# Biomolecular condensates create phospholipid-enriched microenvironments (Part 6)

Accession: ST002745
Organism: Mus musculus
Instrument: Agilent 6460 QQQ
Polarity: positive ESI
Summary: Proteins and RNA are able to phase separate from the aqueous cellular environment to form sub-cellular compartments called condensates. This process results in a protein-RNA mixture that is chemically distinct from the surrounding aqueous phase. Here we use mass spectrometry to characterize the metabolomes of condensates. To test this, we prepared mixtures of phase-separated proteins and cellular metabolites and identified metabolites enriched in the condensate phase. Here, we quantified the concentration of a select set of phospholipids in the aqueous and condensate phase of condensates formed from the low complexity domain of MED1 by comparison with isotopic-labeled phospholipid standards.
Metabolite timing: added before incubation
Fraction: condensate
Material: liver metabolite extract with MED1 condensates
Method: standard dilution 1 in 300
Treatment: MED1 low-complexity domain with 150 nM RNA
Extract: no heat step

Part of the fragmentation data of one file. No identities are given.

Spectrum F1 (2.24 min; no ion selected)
184.1000 100

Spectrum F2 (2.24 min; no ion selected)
346.3000 100

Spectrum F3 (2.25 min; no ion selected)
627.5000 100

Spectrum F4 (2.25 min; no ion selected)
649.5000 100

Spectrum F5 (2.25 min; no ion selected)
623.5000 100

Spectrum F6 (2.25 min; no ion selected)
570.6000 100

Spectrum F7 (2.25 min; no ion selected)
603.5000 100

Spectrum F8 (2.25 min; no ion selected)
575.5000 100

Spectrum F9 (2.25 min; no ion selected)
346.3000 100

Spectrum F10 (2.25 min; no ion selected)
184.1000 100

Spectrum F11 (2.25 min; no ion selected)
184.1000 100

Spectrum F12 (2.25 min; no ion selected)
184.1000 100
